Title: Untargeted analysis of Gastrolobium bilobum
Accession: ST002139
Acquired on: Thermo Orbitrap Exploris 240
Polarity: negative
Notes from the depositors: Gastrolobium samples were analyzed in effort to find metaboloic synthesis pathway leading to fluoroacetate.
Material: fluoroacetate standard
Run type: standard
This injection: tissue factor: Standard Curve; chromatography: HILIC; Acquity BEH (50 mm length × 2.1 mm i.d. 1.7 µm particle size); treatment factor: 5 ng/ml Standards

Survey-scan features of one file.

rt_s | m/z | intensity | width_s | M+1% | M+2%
2 | 101.9414 | 3.0e4 | 3 | - | -
2 | 185.9473 | 2.4e4 | 1 | - | -
2 | 231.8993 | 2.5e4 | 1 | - | -
3 | 80.0016 | 4.6e4 | 6 | - | -
3 | 469.9562 | 2.3e4 | 1 | - | -
3 | 317.9103 | 2.7e4 | 2 | - | -
3 | 63.9926 | 2.4e4 | 4 | - | -
3 | 218.8767 | 3.0e4 | 3 | - | -
3 | 334.8918 | 2.7e4 | 2 | - | -
3 | 316.7393 | 2.8e4 | 2 | - | -
4 | 387.0211 | 3.0e4 | 5 | - | -
4 | 384.8967 | 2.7e4 | 2 | - | -
4 | 158.9756 | 2.7e4 | 5 | - | -
4 | 302.8077 | 2.4e4 | 6 | - | -
4 | 227.0597 | 4.7e4 | 2 | - | -
4 | 104.9538 | 2.6e4 | 8 | - | -
4 | 371.8612 | 2.3e4 | 5 | - | -
4 | 304.0860 | 3.9e4 | 6 | - | -
5 | 379.1562 | 2.5e4 | 1 | - | -
5 | 245.8751 | 3.8e4 | 4 | - | -
5 | 173.8288 | 2.5e4 | 3 | - | -
5 | 150.8896 | 2.4e4 | 4 | - | -
5 | 79.0176 | 3.5e4 | 4 | - | -
5 | 82.0285 | 3.4e4 | 2 | - | -
5 | 174.9263 | 2.8e4 | 3 | - | -
5 | 397.8137 | 2.6e4 | 1 | - | -
5 | 367.9061 | 3.2e4 | 3 | - | -
5 | 187.8611 | 2.4e4 | 4 | - | -
6 | 92.9279 | 3.8e4 | 4 | - | -
6 | 226.9092 | 2.8e4 | 3 | - | -
6 | 198.8647 | 2.5e4 | 1 | - | -
6 | 297.8885 | 2.6e4 | 2 | - | -
6 | 316.7390 | 3.1e4 | 2 | - | -
6 | 298.1564 | 3.0e4 | 8 | - | -
6 | 262.9759 | 2.5e4 | 3 | - | -
6 | 323.8135 | 2.7e4 | 3 | - | -
7 | 305.2158 | 2.8e4 | 2 | - | -
7 | 315.8335 | 3.6e4 | 6 | - | -
7 | 410.1619 | 2.6e4 | 2 | - | -
7 | 206.9217 | 2.4e4 | 3 | - | -
7 | 174.8870 | 2.3e4 | 1 | - | -
8 | 154.8688 | 2.6e4 | 1 | - | -
8 | 245.8488 | 2.3e4 | 1 | - | -
8 | 195.8110 | 9.5e4 | 1 | - | -
8 | 197.8081 | 1.2e5 | 1 | - | -
8 | 238.8930 | 6.4e4 | 1 | - | -
8 | 280.8983 | 6.1e4 | 1 | - | -
8 | 199.8051 | 5.7e4 | 1 | - | -
9 | 247.9600 | 9.5e4 | 1 | - | -
9 | 148.9702 | 8.2e4 | 1 | - | -
9 | 223.9003 | 6.4e4 | 1 | - | -
9 | 286.9507 | 5.9e4 | 1 | - | -
9 | 174.0020 | 5.2e4 | 1 | - | -
9 | 286.9117 | 4.2e4 | 1 | - | -
9 | 317.8305 | 3.8e4 | 1 | - | -
9 | 119.9075 | 3.6e4 | 1 | - | -
9 | 215.8767 | 9.5e4 | 1 | - | -
9 | 147.9469 | 3.1e4 | 1 | - | -
9 | 170.8333 | 2.5e4 | 1 | - | -
9 | 213.8798 | 2.0e5 | 1 | - | -
9 | 177.9031 | 1.5e5 | 2 | - | -
9 | 316.9479 | 1.2e5 | 1 | - | -
9 | 58.6057 | 1.4e5 | 1 | - | -
9 | 212.9792 | 1.0e5 | 8 | - | -
9 | 316.0175 | 9.0e4 | 1 | - | -
9 | 168.9894 | 6.2e4 | 5 | - | -
9 | 174.9263 | 4.8e4 | 1 | - | -
9 | 84.9907 | 3.8e4 | 1 | - | -
9 | 147.9273 | 3.3e4 | 2 | - | -
9 | 180.9730 | 2.4e5 | 1 | - | -
9 | 489.2775 | 2.4e5 | 2 | 31 | -
9 | 129.9364 | 2.0e5 | 2 | - | -
9 | 65.2653 | 1.9e5 | 1 | - | -
9 | 202.9289 | 1.8e5 | 1 | - | -
9 | 681.2960 | 1.4e5 | 1 | 40 | -
9 | 132.9234 | 1.0e5 | 2 | - | -
9 | 187.0976 | 8.4e4 | 2 | - | -
9 | 318.9798 | 8.0e4 | 9 | - | -
9 | 185.0067 | 7.7e4 | 1 | - | -
9 | 335.8910 | 7.1e4 | 1 | - | -
9 | 491.3747 | 7.0e4 | 1 | - | -
9 | 158.9392 | 5.5e4 | 1 | - | -
9 | 65.3768 | 5.3e4 | 1 | - | -
9 | 58.7172 | 5.1e4 | 1 | - | -
9 | 240.9454 | 4.5e4 | 1 | - | -
9 | 157.9313 | 4.0e4 | 1 | - | -
9 | 129.0194 | 2.4e4 | 1 | - | -
9 | 339.2328 | 2.3e5 | 1 | - | -
9 | 601.3611 | 2.1e5 | 1 | - | -
9 | 367.9066 | 1.3e5 | 1 | - | -
9 | 461.1165 | 9.6e4 | 1 | - | -
9 | 174.9542 | 9.1e4 | 1 | - | -
9 | 196.9021 | 9.1e4 | 1 | - | -
9 | 188.9498 | 7.1e4 | 1 | - | -
9 | 219.9628 | 6.4e4 | 1 | - | -
9 | 201.9970 | 6.2e4 | 1 | - | -
9 | 200.9528 | 5.1e4 | 1 | - | -
9 | 558.4169 | 4.6e4 | 1 | - | -
9 | 216.9446 | 4.4e4 | 1 | - | -
9 | 262.9759 | 4.3e4 | 2 | - | -
9 | 186.9341 | 4.0e4 | 1 | - | -
9 | 217.1194 | 3.0e4 | 2 | - | -
9 | 489.3954 | 2.6e5 | 1 | 39 | -
9 | 602.3679 | 2.1e5 | 1 | - | -
9 | 195.9058 | 2.1e5 | 1 | - | -
9 | 306.1097 | 1.5e5 | 1 | - | -
9 | 619.3716 | 1.4e5 | 1 | 39 | -
9 | 171.9469 | 1.4e5 | 3 | - | -
9 | 635.3674 | 1.2e5 | 1 | 37 | -
9 | 253.0718 | 1.1e5 | 1 | - | -
9 | 236.9530 | 7.8e4 | 2 | - | -
9 | 255.8805 | 6.2e4 | 1 | - | -
9 | 192.9115 | 5.7e4 | 1 | - | -
9 | 192.9289 | 5.5e4 | 3 | - | -
9 | 131.0350 | 3.3e4 | 1 | - | -
10 | 630.3873 | 1.6e5 | 0 | - | -
10 | 599.3809 | 1.3e5 | 1 | - | -
10 | 521.3554 | 1.1e5 | 1 | - | -
10 | 353.2155 | 1.1e5 | 1 | - | -
10 | 525.2944 | 9.8e4 | 1 | - | -
10 | 274.8909 | 8.9e4 | 2 | - | -
10 | 344.9791 | 7.7e4 | 6 | - | -
10 | 417.2721 | 7.7e4 | 1 | - | -
10 | 363.2002 | 7.6e4 | 1 | - | -
10 | 401.2123 | 4.9e4 | 1 | - | -
10 | 551.3972 | 3.8e4 | 1 | - | -
10 | 492.3779 | 3.1e4 | 1 | - | -
10 | 203.0750 | 2.5e4 | 2 | - | -
10 | 211.1340 | 2.4e5 | 1 | - | -
10 | 148.0545 | 1.7e5 | 1 | - | -
10 | 259.9549 | 1.6e5 | 1 | - | -
10 | 439.3063 | 1.5e5 | 1 | - | -
10 | 523.2795 | 1.4e5 | 1 | 49 | -
10 | 158.9755 | 1.3e5 | 2 | - | -
10 | 547.3149 | 1.3e5 | 1 | - | -
10 | 148.0503 | 1.1e5 | 1 | - | -
10 | 263.1654 | 1.1e5 | 1 | - | -
10 | 653.4057 | 9.1e4 | 1 | - | -
10 | 128.9596 | 8.7e4 | 4 | - | -
10 | 391.1807 | 6.9e4 | 1 | - | -
10 | 290.1400 | 6.9e4 | 1 | - | -
10 | 160.9355 | 6.6e4 | 2 | - | -
10 | 503.3744 | 6.4e4 | 1 | - | -
10 | 189.0406 | 4.8e4 | 1 | - | -
10 | 491.2699 | 2.3e5 | 1 | - | -
10 | 277.1842 | 2.2e5 | 1 | - | -
10 | 216.0878 | 1.8e5 | 1 | - | -
10 | 477.2543 | 1.6e5 | 1 | - | -
10 | 572.4530 | 1.5e5 | 1 | - | -
10 | 291.1999 | 1.4e5 | 1 | - | -
10 | 338.1611 | 1.4e5 | 1 | - | -
10 | 511.3281 | 1.3e5 | 1 | - | -
10 | 437.2561 | 1.1e5 | 1 | - | -
10 | 384.1654 | 1.1e5 | 1 | - | -
10 | 278.1530 | 1.0e5 | 1 | - | -
10 | 509.2983 | 9.0e4 | 1 | - | -
10 | 655.4219 | 7.7e4 | 2 | - | -
10 | 118.9268 | 7.6e4 | 2 | - | -
10 | 371.1538 | 7.5e4 | 1 | - | -
10 | 371.2593 | 7.4e4 | 1 | - | -
10 | 63.1555 | 7.2e4 | 1 | - | -
10 | 395.1902 | 6.9e4 | 1 | - | -
10 | 270.1354 | 6.8e4 | 1 | - | -
10 | 362.1721 | 5.2e4 | 1 | - | -
10 | 617.3559 | 3.7e4 | 1 | - | -
10 | 379.1949 | 2.5e5 | 1 | - | -
10 | 80.9168 | 2.3e5 | 1 | - | -
10 | 80.9748 | 2.1e5 | 1 | - | -
10 | 78.9189 | 2.1e5 | 1 | - | -
10 | 412.1923 | 1.7e5 | 1 | - | -
10 | 114.9341 | 1.4e5 | 2 | - | -
10 | 63.9926 | 1.4e5 | 2 | - | -
10 | 353.2013 | 1.3e5 | 1 | - | -
10 | 305.2156 | 1.3e5 | 1 | - | -
10 | 68.9958 | 1.3e5 | 5 | - | -
10 | 269.1311 | 1.2e5 | 1 | - | -
10 | 223.9085 | 1.2e5 | 2 | - | -
10 | 82.9719 | 1.2e5 | 1 | - | -
10 | 157.1234 | 9.7e4 | 1 | - | -
10 | 339.1858 | 9.2e4 | 1 | - | -
10 | 543.3009 | 8.7e4 | 1 | - | -
10 | 369.3007 | 8.1e4 | 1 | - | -
10 | 103.0036 | 7.5e4 | 2 | - | -
10 | 479.3744 | 7.1e4 | 1 | - | -
10 | 372.3040 | 6.8e4 | 1 | - | -
10 | 251.1289 | 6.0e4 | 2 | - | -
10 | 84.9388 | 5.7e4 | 3 | - | -
10 | 135.0121 | 5.5e4 | 2 | - | -
10 | 534.9892 | 2.4e5 | 1 | 24 | -
10 | 60.7801 | 2.2e5 | 1 | - | -
10 | 393.1968 | 2.2e5 | 1 | - | -
10 | 281.1395 | 1.9e5 | 1 | - | -
10 | 503.0665 | 1.9e5 | 1 | - | -
10 | 128.9285 | 1.8e5 | 3 | - | -
10 | 191.0198 | 1.5e5 | 3 | - | -
10 | 501.0686 | 1.5e5 | 1 | - | -
10 | 371.2018 | 1.3e5 | 1 | - | -
10 | 436.2523 | 1.1e5 | 1 | - | -
10 | 227.0589 | 1.1e5 | 4 | - | -
10 | 317.2122 | 1.0e5 | 1 | - | -
10 | 177.0956 | 9.8e4 | 1 | - | -
10 | 225.1133 | 9.4e4 | 2 | - | -
10 | 61.0021 | 9.1e4 | 1 | - | -
10 | 209.1183 | 8.3e4 | 1 | - | -
10 | 62.9854 | 8.0e4 | 2 | - | -
10 | 369.2110 | 7.4e4 | 1 | - | -
10 | 593.3883 | 7.2e4 | 1 | - | -
10 | 255.1233 | 6.8e4 | 1 | - | -
10 | 333.2074 | 5.3e4 | 2 | - | -
10 | 439.2889 | 5.1e4 | 1 | - | -
10 | 83.9310 | 5.0e4 | 2 | - | -
10 | 115.0037 | 4.8e4 | 2 | - | -
10 | 275.8879 | 4.7e4 | 2 | - | -
10 | 113.9262 | 4.6e4 | 2 | - | -
10 | 187.0611 | 4.4e4 | 1 | - | -
10 | 159.0664 | 4.2e4 | 1 | - | -
10 | 355.1583 | 2.4e5 | 1 | - | -
10 | 355.1762 | 1.8e5 | 1 | - | -
10 | 400.2624 | 1.8e5 | 1 | - | -
10 | 364.2860 | 1.7e5 | 1 | - | -
10 | 396.3119 | 1.7e5 | 1 | - | -
10 | 457.2642 | 1.5e5 | 1 | - | -
10 | 395.1756 | 1.3e5 | 1 | - | -
10 | 366.3014 | 1.2e5 | 1 | - | -
10 | 434.3042 | 1.2e5 | 1 | - | -
10 | 57.9757 | 1.2e5 | 2 | - | -
10 | 461.3244 | 1.2e5 | 1 | - | -
10 | 337.2136 | 1.1e5 | 1 | - | -
10 | 87.0088 | 1.1e5 | 2 | - | -
10 | 606.3405 | 1.1e5 | 1 | - | -
10 | 384.1923 | 1.0e5 | 1 | - | -
10 | 272.1869 | 9.6e4 | 1 | - | -
10 | 169.0507 | 9.5e4 | 1 | - | -
10 | 88.0040 | 8.9e4 | 1 | - | -
10 | 444.3336 | 8.7e4 | 1 | - | -
10 | 409.2236 | 8.4e4 | 1 | - | -
10 | 228.1605 | 8.1e4 | 1 | - | -
10 | 199.0069 | 7.7e4 | 2 | - | -
10 | 202.0729 | 7.2e4 | 1 | - | -
10 | 395.2080 | 6.8e4 | 1 | - | -
10 | 341.1791 | 6.1e4 | 1 | - | -
10 | 213.0154 | 5.0e4 | 2 | - | -
10 | 132.8679 | 2.1e5 | 2 | - | -
10 | 413.3017 | 2.0e5 | 1 | - | -
10 | 211.0977 | 2.0e5 | 1 | - | -
10 | 435.2816 | 1.9e5 | 1 | - | -
10 | 239.0926 | 1.7e5 | 1 | - | -
10 | 327.1636 | 1.7e5 | 1 | - | -
10 | 171.0663 | 1.7e5 | 2 | - | -
10 | 562.0078 | 1.6e5 | 1 | - | -
10 | 441.2972 | 1.5e5 | 1 | - | -
10 | 165.0193 | 1.5e5 | 2 | - | -
10 | 397.2055 | 1.3e5 | 1 | - | -
10 | 457.2922 | 1.2e5 | 1 | - | -
10 | 382.2965 | 1.1e5 | 1 | - | -
10 | 539.3097 | 9.1e4 | 1 | - | -
10 | 136.8628 | 7.6e4 | 3 | - | -
10 | 275.1653 | 7.6e4 | 1 | - | -
10 | 160.9184 | 7.2e4 | 2 | - | -
10 | 563.3089 | 6.9e4 | 1 | - | -
10 | 267.1237 | 6.6e4 | 1 | - | -
10 | 188.9419 | 6.4e4 | 4 | - | -
10 | 197.0205 | 6.3e4 | 1 | - | -
11 | 299.2591 | 2.3e5 | 1 | 22 | -
11 | 353.1610 | 2.2e5 | 1 | - | -
11 | 213.8798 | 1.7e5 | 1 | - | -
11 | 432.2718 | 1.6e5 | 1 | - | -
11 | 134.8653 | 1.5e5 | 4 | - | -
11 | 415.2824 | 1.5e5 | 1 | - | -
11 | 458.2875 | 1.3e5 | 1 | - | -
11 | 422.2860 | 1.3e5 | 1 | - | -
11 | 102.9378 | 1.2e5 | 2 | - | -
11 | 376.2626 | 1.2e5 | 1 | - | -
11 | 152.0354 | 1.0e5 | 1 | - | -
11 | 369.2762 | 9.5e4 | 1 | - | -
11 | 465.2922 | 9.3e4 | 1 | - | -
11 | 403.2812 | 2.4e5 | 1 | - | -
11 | 384.2149 | 2.3e5 | 1 | - | -
11 | 421.2267 | 1.7e5 | 1 | 27 | -
11 | 474.2841 | 1.6e5 | 1 | - | -
11 | 220.0980 | 1.4e5 | 1 | - | -
11 | 169.8340 | 1.3e5 | 2 | - | -
11 | 387.2512 | 9.3e4 | 1 | - | -
11 | 202.0740 | 7.4e4 | 1 | - | -
11 | 239.0561 | 1.9e5 | 0 | - | -
11 | 249.1498 | 1.4e5 | 1 | - | -
11 | 307.1950 | 1.1e5 | 1 | - | -
11 | 227.0556 | 9.5e4 | 2 | - | -
11 | 311.1138 | 8.1e4 | 1 | - | -
11 | 283.1917 | 8.0e4 | 1 | - | -
11 | 297.2072 | 7.3e4 | 1 | - | -
11 | 258.1713 | 6.3e4 | 1 | - | -
11 | 295.1552 | 6.3e4 | 1 | - | -
11 | 313.1653 | 4.8e4 | 2 | - | -
11 | 321.2105 | 2.5e5 | 1 | - | -
11 | 417.2608 | 2.3e5 | 1 | - | -
11 | 377.2295 | 2.3e5 | 1 | - | -
11 | 518.2593 | 2.1e5 | 1 | - | -
11 | 444.2969 | 2.0e5 | 1 | - | -
11 | 442.2812 | 1.7e5 | 1 | - | -
11 | 380.2807 | 1.4e5 | 1 | 39 | -
11 | 464.3234 | 1.3e5 | 1 | - | -
11 | 195.0663 | 1.3e5 | 1 | - | -
11 | 426.2865 | 1.1e5 | 1 | - | -
11 | 455.2635 | 1.1e5 | 1 | - | -
11 | 253.1446 | 1.1e5 | 1 | - | -
11 | 255.1289 | 9.0e4 | 1 | - | -
11 | 481.3135 | 8.2e4 | 1 | - | -
11 | 135.9710 | 8.2e4 | 1 | - | -
11 | 155.0714 | 7.6e4 | 1 | - | -
11 | 271.1555 | 7.1e4 | 1 | - | -
11 | 313.2386 | 6.2e4 | 1 | - | -
11 | 327.2544 | 5.3e4 | 1 | - | -
11 | 491.2407 | 5.3e4 | 1 | - | -
11 | 341.1609 | 4.9e4 | 2 | - | -
11 | 254.1763 | 4.9e4 | 2 | - | -
11 | 526.0936 | 4.9e4 | 1 | - | -
11 | 262.9761 | 4.3e4 | 3 | - | -
11 | 80.0016 | 3.8e4 | 3 | - | -
11 | 186.9341 | 3.1e4 | 3 | - | -
11 | 323.1886 | 3.0e4 | 1 | - | -
11 | 321.1392 | 2.5e5 | 1 | - | -
11 | 401.2295 | 1.9e5 | 1 | - | -
11 | 434.2141 | 1.3e5 | 1 | 40 | -
11 | 394.2195 | 1.2e5 | 1 | - | -
11 | 255.1603 | 1.2e5 | 1 | - | -
11 | 605.3567 | 1.1e5 | 1 | - | -
11 | 285.1168 | 1.1e5 | 1 | - | -
11 | 199.0612 | 9.3e4 | 1 | - | -
11 | 390.2419 | 8.2e4 | 1 | - | -
11 | 100.9292 | 7.9e4 | 1 | - | -
11 | 285.1346 | 7.9e4 | 1 | - | -
11 | 391.2006 | 7.5e4 | 1 | - | -
11 | 271.2281 | 7.3e4 | 1 | - | -
11 | 226.1813 | 6.1e4 | 1 | - | -
11 | 299.1499 | 5.8e4 | 1 | - | -
11 | 229.1810 | 5.6e4 | 1 | - | -
11 | 181.0507 | 4.2e4 | 1 | - | -
11 | 409.1919 | 4.0e4 | 1 | - | -
11 | 257.1396 | 3.8e4 | 1 | - | -
11 | 422.3047 | 1.7e5 | 1 | - | -
11 | 449.2790 | 1.6e5 | 1 | - | -
11 | 233.9298 | 1.4e5 | 3 | - | -
11 | 241.1446 | 1.4e5 | 2 | - | -
11 | 406.3095 | 1.2e5 | 1 | - | -
11 | 310.1540 | 1.0e5 | 1 | - | -
11 | 384.2757 | 1.0e5 | 1 | - | -
11 | 359.1478 | 9.5e4 | 1 | - | -
11 | 279.1618 | 9.5e4 | 2 | - | -
11 | 417.2247 | 9.2e4 | 1 | - | -
11 | 401.2667 | 8.3e4 | 1 | - | -
11 | 475.3032 | 7.0e4 | 1 | - | -
11 | 243.1967 | 5.1e4 | 1 | - | -
11 | 213.1495 | 2.9e4 | 2 | - | -
11 | 447.1666 | 1.6e5 | 1 | - | -
11 | 492.2931 | 1.1e5 | 1 | - | -
11 | 203.1037 | 6.9e4 | 1 | - | -
11 | 171.8315 | 6.9e4 | 1 | - | -
11 | 155.8741 | 6.6e4 | 1 | - | -
11 | 356.1717 | 5.8e4 | 1 | - | -
11 | 245.0666 | 5.3e4 | 1 | - | -
11 | 403.1810 | 5.1e4 | 1 | - | -
11 | 188.9499 | 4.8e4 | 3 | - | -
11 | 407.1686 | 4.8e4 | 1 | - | -
11 | 283.1552 | 3.9e4 | 2 | - | -
12 | 421.2920 | 1.3e5 | 1 | - | -
12 | 515.3704 | 1.2e5 | 1 | - | -
12 | 157.9009 | 1.2e5 | 2 | - | -
12 | 479.2976 | 1.2e5 | 1 | - | -
12 | 325.1294 | 9.7e4 | 2 | - | -
12 | 316.1876 | 8.3e4 | 1 | - | -
12 | 452.2771 | 4.6e4 | 2 | - | -
12 | 51.4784 | 3.8e4 | 1 | - | -
12 | 129.0193 | 3.2e4 | 1 | - | -
12 | 453.2585 | 2.1e5 | 1 | - | -
12 | 292.1636 | 2.0e5 | 1 | - | -
12 | 532.3604 | 1.6e5 | 1 | - | -
12 | 215.1653 | 1.1e5 | 2 | - | -
12 | 424.2433 | 1.1e5 | 1 | - | -
12 | 391.0855 | 9.0e4 | 1 | - | -
12 | 167.8367 | 8.8e4 | 2 | - | -
12 | 319.1881 | 6.3e4 | 2 | - | -
12 | 627.4951 | 6.2e4 | 1 | - | -
12 | 240.1606 | 6.0e4 | 2 | - | -
12 | 119.9470 | 5.7e4 | 1 | - | -
12 | 83.9310 | 3.9e4 | 2 | - | -
12 | 160.0377 | 3.8e4 | 4 | - | -
12 | 477.2818 | 1.5e5 | 1 | - | -
12 | 302.1975 | 1.2e5 | 1 | - | -
12 | 456.1432 | 7.5e4 | 1 | - | -
12 | 201.1496 | 6.4e4 | 2 | - | -
12 | 297.0979 | 6.4e4 | 1 | - | -
12 | 214.1819 | 6.3e4 | 1 | - | -
12 | 450.2633 | 5.0e4 | 1 | - | -
12 | 335.1824 | 5.0e4 | 1 | - | -
12 | 502.0904 | 2.2e5 | 1 | 28 | -
12 | 475.0713 | 1.9e5 | 1 | 24 | -
12 | 500.0927 | 1.9e5 | 1 | 32 | -
12 | 303.1559 | 1.7e5 | 1 | - | -
12 | 473.0737 | 1.6e5 | 1 | - | -
